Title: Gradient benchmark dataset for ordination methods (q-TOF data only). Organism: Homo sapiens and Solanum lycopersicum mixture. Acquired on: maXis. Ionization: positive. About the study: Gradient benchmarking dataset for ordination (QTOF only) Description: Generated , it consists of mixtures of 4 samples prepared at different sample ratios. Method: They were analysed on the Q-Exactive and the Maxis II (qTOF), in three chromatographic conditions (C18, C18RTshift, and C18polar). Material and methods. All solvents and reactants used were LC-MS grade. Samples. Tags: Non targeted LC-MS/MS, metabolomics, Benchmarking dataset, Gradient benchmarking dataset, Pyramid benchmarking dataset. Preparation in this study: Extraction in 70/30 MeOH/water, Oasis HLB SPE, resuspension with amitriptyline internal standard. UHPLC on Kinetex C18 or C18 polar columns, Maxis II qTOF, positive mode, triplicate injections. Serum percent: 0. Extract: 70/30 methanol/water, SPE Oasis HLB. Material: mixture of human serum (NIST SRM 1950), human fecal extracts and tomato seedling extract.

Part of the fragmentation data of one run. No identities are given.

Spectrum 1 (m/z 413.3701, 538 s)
|m/e|Height|
|:-:|:-:|
|149.095|100|
|150.099|10|
|174.103|8|
|175.111|14|
|189.127|79|
|190.130|11|
|203.142|9|

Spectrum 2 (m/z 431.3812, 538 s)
|m/e|Height|
|:-:|:-:|
|149.095|100|
|150.098|12|
|175.109|6|
|189.127|37|
|190.131|5|
|203.142|7|

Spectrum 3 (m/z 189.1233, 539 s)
|m/e|Height|
|:-:|:-:|
|117.064|6|
|133.092|7|
|141.069|12|
|144.055|5|
|156.092|13|
|159.080|100|
|160.079|9|
|161.130|6|
|173.097|13|
|174.103|88|
|175.113|11|

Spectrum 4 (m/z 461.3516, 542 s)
|m/e|Height|
|:-:|:-:|
|121.101|6|
|123.115|6|
|135.077|6|
|135.113|8|
|137.094|4|
|149.093|8|
|157.105|4|
|163.111|6|
|164.083|10|
|165.091|100|
|166.093|21|
|173.127|5|
|175.107|4|
|177.088|14|
|179.071|7|
|187.110|6|
|188.123|4|
|191.107|6|
|203.108|11|
|205.122|12|
|329.231|5|
|444.360|9|

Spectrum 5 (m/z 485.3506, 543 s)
|m/e|Height|
|:-:|:-:|
|241.122|19|
|321.278|100|
|322.280|51|
|355.228|18|
|358.282|20|
|482.358|41|
|483.372|76|

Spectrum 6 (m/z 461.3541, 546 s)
|m/e|Height|
|:-:|:-:|
|137.096|7|
|149.097|10|
|164.082|11|
|165.090|100|
|166.093|12|
|177.090|6|
|191.106|6|
|203.106|5|
|205.122|18|
|444.362|9|

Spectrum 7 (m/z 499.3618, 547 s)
|m/e|Height|
|:-:|:-:|
|204.072|29|
|207.139|30|
|209.087|41|
|209.113|41|
|241.166|65|
|321.270|50|
|469.357|30|
|483.351|100|
|484.347|38|
|497.251|37|
|497.360|62|

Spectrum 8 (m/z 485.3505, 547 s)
|m/e|Height|
|:-:|:-:|
|321.275|100|
|322.279|24|
|483.347|10|

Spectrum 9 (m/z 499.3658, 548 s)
|m/e|Height|
|:-:|:-:|
|109.100|6|
|123.041|6|
|128.115|5|
|153.128|6|
|159.116|7|
|161.128|6|
|163.148|6|
|173.129|9|
|219.073|6|
|224.084|5|
|255.094|7|
|321.258|6|
|340.285|5|
|453.331|6|
|469.364|8|
|481.349|5|
|483.301|10|
|483.333|10|
|484.354|9|
|497.288|6|
|497.368|12|
|499.372|100|

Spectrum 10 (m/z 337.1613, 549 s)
|m/e|Height|
|:-:|:-:|
|131.000|27|
|140.984|36|
|142.980|20|
|142.999|49|
|155.000|20|
|157.016|26|
|164.995|16|
|167.000|16|
|169.015|30|
|170.995|29|
|174.989|58|
|176.988|16|
|182.992|17|
|183.030|21|
|184.985|16|
|185.010|46|
|187.002|17|
|189.004|100|
|191.002|24|
|198.999|19|
|199.026|16|
|201.007|21|

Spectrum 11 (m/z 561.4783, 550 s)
|m/e|Height|
|:-:|:-:|
|95.085|32|
|97.100|62|
|107.083|32|
|109.099|73|
|119.086|35|
|121.099|36|
|123.116|41|
|133.101|72|
|135.115|42|
|137.129|30|
|147.116|71|
|149.131|47|
|151.113|26|
|161.132|68|
|163.148|43|
|165.128|30|
|175.148|41|
|179.143|35|
|189.164|60|
|245.223|100|
|263.236|63|
|559.390|44|

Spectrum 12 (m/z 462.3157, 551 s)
|m/e|Height|
|:-:|:-:|
|116.015|5|
|123.112|6|
|130.047|10|
|133.098|7|
|147.116|6|
|149.096|5|
|162.024|22|
|163.109|10|
|164.084|11|
|165.090|100|
|166.092|10|
|177.090|16|
|191.105|12|
|201.128|8|
|203.106|7|
|205.121|18|
|219.137|5|
|299.230|6|
|319.190|11|
|337.207|11|
|444.356|6|
|462.312|8|
